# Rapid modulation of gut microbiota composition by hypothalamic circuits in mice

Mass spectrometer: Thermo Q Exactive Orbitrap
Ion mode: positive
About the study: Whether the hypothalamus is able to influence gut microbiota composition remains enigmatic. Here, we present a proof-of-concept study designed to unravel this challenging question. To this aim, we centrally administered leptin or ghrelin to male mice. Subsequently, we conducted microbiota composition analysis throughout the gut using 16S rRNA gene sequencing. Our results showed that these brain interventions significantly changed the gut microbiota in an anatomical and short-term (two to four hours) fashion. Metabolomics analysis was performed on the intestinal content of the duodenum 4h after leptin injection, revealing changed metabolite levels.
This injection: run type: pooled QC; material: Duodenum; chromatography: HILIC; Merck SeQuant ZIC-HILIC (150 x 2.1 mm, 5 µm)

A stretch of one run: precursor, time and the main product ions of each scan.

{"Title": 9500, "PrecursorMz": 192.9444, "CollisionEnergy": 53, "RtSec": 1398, "mz_values": [69.925, 92.004], "intensity_values": [948, 999]}

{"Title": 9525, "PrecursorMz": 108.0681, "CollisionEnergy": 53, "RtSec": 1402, "mz_values": [51.666, 58.913, 63.106, 64.841, 74.747, 77.770, 79.626, 88.763], "intensity_values": [660, 810, 999, 810, 737, 852, 852, 757]}

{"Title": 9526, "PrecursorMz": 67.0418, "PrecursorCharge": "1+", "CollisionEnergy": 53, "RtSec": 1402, "mz_values": [66.034, 67.029, 67.037], "intensity_values": [581, 999, 132]}

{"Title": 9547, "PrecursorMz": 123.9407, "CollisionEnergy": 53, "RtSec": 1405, "mz_values": [59.044, 59.068, 77.091, 92.001, 94.945, 108.900], "intensity_values": [355, 372, 999, 571, 396, 375]}

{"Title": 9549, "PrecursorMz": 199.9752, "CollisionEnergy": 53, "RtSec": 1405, "mz_values": [62.885, 67.974, 72.840, 86.705, 92.004, 125.484], "intensity_values": [522, 667, 534, 726, 999, 604]}

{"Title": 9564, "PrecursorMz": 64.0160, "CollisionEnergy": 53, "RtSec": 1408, "mz_values": [50.655, 50.658, 64.018], "intensity_values": [421, 390, 999]}

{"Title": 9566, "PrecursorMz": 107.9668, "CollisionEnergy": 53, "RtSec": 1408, "mz_values": [56.350, 58.688, 60.129, 63.000, 64.782, 74.236, 90.294, 92.003], "intensity_values": [539, 568, 561, 924, 575, 658, 650, 999]}

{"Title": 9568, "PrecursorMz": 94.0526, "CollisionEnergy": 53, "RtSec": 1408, "mz_values": [50.160, 52.618, 59.770, 63.179, 69.681, 72.053, 75.134], "intensity_values": [841, 952, 958, 969, 883, 999, 851]}

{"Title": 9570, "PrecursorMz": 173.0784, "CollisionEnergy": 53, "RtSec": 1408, "mz_values": [69.070, 86.097, 132.102, 173.079], "intensity_values": [36, 999, 239, 95]}

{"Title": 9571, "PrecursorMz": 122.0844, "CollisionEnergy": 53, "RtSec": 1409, "mz_values": [55.907, 75.076, 92.003, 105.070, 122.085], "intensity_values": [84, 999, 122, 175, 180]}

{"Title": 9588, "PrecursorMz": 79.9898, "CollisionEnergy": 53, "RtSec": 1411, "mz_values": [51.800, 63.135, 63.932], "intensity_values": [999, 862, 988]}

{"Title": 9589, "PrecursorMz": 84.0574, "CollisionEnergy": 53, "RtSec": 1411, "mz_values": [56.050, 84.056], "intensity_values": [999, 671]}

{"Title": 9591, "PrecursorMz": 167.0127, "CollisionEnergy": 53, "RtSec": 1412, "mz_values": [84.960, 91.999, 92.004, 104.057, 117.017, 119.074, 124.932, 125.895], "intensity_values": [666, 706, 999, 877, 600, 688, 638, 680]}

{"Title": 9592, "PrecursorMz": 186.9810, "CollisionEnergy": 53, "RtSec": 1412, "mz_values": [53.921, 56.983, 64.001, 71.977, 74.893, 80.875, 87.041, 87.097, 90.108, 94.029, 95.875, 102.064, 104.979, 111.050, 111.955, 115.897, 118.011, 120.069, 121.855, 125.119, 129.060, 132.931, 136.104, 143.926, 152.155, 157.039, 158.185, 184.209], "intensity_values": [825, 856, 807, 802, 799, 817, 843, 832, 819, 843, 869, 801, 843, 874, 815, 900, 999, 895, 820, 814, 946, 882, 912, 941, 802, 977, 855, 892]}

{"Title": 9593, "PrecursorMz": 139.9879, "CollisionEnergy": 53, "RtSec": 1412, "mz_values": [56.514, 57.322, 60.391, 85.403, 86.704, 92.001, 108.309, 130.324], "intensity_values": [713, 597, 720, 848, 731, 819, 775, 999]}

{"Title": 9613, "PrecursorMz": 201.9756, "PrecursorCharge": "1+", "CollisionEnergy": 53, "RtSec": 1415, "mz_values": [50.072, 51.920, 63.836, 72.652, 73.929, 82.335, 132.285, 149.578, 149.741], "intensity_values": [686, 793, 741, 816, 712, 881, 999, 831, 902]}

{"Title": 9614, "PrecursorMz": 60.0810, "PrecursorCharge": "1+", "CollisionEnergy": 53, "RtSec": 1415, "mz_values": [60.045, 60.056, 60.081], "intensity_values": [80, 15, 999]}

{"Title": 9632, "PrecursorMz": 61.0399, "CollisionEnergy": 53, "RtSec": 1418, "mz_values": [52.911, 56.073, 61.040], "intensity_values": [106, 102, 999]}

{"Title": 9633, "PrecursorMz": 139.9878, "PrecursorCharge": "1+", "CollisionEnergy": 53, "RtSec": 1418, "mz_values": [59.729, 66.142, 78.590, 100.076, 101.079, 122.477], "intensity_values": [317, 345, 418, 455, 999, 366]}

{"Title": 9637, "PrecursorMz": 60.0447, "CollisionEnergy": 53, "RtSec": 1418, "mz_values": [60.045, 60.056, 60.081], "intensity_values": [73, 16, 999]}

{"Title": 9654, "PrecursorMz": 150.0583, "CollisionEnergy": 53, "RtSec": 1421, "mz_values": [56.050, 61.011, 104.053, 133.032], "intensity_values": [999, 969, 484, 451]}

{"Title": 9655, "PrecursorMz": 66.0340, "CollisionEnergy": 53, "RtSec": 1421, "mz_values": [50.699, 52.187, 56.417, 66.034], "intensity_values": [27, 29, 27, 999]}

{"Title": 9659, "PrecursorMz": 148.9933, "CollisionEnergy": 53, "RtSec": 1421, "mz_values": [55.926, 78.996, 79.950, 92.003], "intensity_values": [742, 732, 845, 999]}

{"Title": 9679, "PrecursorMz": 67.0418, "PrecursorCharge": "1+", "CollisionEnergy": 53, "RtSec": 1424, "mz_values": [50.589, 50.620, 54.428, 58.546, 65.136, 67.042], "intensity_values": [401, 376, 390, 420, 382, 999]}

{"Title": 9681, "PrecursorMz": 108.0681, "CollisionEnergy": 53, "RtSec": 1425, "mz_values": [57.920, 63.000, 71.024, 92.005], "intensity_values": [990, 876, 938, 999]}

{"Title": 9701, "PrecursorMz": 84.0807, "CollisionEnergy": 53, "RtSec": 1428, "mz_values": [72.959, 84.081], "intensity_values": [186, 999]}

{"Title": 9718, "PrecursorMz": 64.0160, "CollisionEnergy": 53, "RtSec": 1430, "mz_values": [50.074, 64.018], "intensity_values": [510, 999]}

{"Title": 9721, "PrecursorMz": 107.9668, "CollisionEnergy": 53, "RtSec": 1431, "mz_values": [63.000, 105.975], "intensity_values": [999, 696]}

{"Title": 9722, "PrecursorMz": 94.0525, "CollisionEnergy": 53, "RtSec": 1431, "mz_values": [50.966, 52.019, 54.117, 54.135, 64.322, 84.695, 85.358], "intensity_values": [607, 999, 598, 652, 543, 605, 779]}

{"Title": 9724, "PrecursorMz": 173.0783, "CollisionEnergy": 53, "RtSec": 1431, "mz_values": [74.095, 86.096, 110.014, 132.102, 173.079], "intensity_values": [30, 999, 36, 220, 138]}

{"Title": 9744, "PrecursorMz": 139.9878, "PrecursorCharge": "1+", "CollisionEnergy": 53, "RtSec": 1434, "mz_values": [53.357, 53.821, 56.846, 58.106, 71.061], "intensity_values": [802, 840, 818, 809, 999]}

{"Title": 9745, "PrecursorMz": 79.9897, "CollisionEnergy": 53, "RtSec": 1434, "mz_values": [63.143, 70.558, 71.927], "intensity_values": [970, 946, 999]}

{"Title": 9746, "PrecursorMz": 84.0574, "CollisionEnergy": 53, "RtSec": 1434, "mz_values": [56.050], "intensity_values": [999]}

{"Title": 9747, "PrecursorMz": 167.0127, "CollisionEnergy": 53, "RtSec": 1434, "mz_values": [92.001, 102.006, 121.084, 138.850], "intensity_values": [665, 549, 999, 583]}

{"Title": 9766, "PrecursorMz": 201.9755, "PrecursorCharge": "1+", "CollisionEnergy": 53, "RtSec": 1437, "mz_values": [51.634, 71.737, 110.442, 111.764, 153.228, 195.112], "intensity_values": [725, 975, 935, 876, 954, 999]}

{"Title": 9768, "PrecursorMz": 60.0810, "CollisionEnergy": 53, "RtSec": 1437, "mz_values": [60.045, 60.056, 60.081], "intensity_values": [80, 15, 999]}

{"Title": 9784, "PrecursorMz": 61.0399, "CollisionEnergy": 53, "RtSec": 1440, "mz_values": [56.783, 61.040], "intensity_values": [123, 999]}

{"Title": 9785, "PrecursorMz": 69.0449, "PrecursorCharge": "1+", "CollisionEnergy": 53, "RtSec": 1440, "mz_values": [68.904, 69.045], "intensity_values": [18, 999]}

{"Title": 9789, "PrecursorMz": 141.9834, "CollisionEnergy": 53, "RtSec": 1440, "mz_values": [55.022, 83.912, 92.002, 100.076, 101.079], "intensity_values": [242, 237, 282, 434, 999]}

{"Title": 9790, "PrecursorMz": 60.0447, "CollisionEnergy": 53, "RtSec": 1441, "mz_values": [60.045, 60.056, 60.081], "intensity_values": [78, 18, 999]}

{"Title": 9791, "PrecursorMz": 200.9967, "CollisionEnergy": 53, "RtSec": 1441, "mz_values": [71.081, 92.002, 151.084, 158.200], "intensity_values": [441, 999, 495, 687]}

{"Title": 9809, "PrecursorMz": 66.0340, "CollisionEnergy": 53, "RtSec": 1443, "mz_values": [56.167, 59.698, 66.034], "intensity_values": [32, 31, 999]}

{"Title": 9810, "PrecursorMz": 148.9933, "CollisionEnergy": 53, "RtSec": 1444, "mz_values": [65.965, 86.701, 92.001, 92.005], "intensity_values": [629, 999, 935, 817]}

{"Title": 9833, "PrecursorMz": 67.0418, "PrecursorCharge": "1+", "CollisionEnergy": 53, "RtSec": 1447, "mz_values": [53.639, 56.089], "intensity_values": [999, 868]}

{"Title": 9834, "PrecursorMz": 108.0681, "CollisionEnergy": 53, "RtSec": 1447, "mz_values": [62.962, 63.000, 88.110], "intensity_values": [689, 999, 649]}

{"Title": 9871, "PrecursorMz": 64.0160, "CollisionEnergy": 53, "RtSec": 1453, "mz_values": [53.438, 56.559, 58.486, 59.877, 64.018], "intensity_values": [407, 302, 298, 303, 999]}

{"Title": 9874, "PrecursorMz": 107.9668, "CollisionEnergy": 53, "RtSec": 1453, "mz_values": [63.000, 67.042], "intensity_values": [999, 685]}

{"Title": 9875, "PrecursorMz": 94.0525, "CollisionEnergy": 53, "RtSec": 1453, "mz_values": [52.019, 52.175, 52.433, 62.474, 64.329, 67.042, 67.537, 80.611], "intensity_values": [999, 714, 866, 911, 741, 827, 793, 835]}

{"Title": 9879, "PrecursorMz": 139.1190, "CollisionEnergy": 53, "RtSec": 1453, "mz_values": [61.471, 72.094, 92.110, 101.631], "intensity_values": [388, 356, 999, 461]}

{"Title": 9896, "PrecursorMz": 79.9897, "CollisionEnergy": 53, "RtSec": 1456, "mz_values": [53.022, 57.797, 62.586, 69.050, 76.932], "intensity_values": [772, 859, 868, 999, 925]}

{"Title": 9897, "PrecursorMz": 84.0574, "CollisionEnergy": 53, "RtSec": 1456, "mz_values": [56.050, 61.644], "intensity_values": [999, 954]}
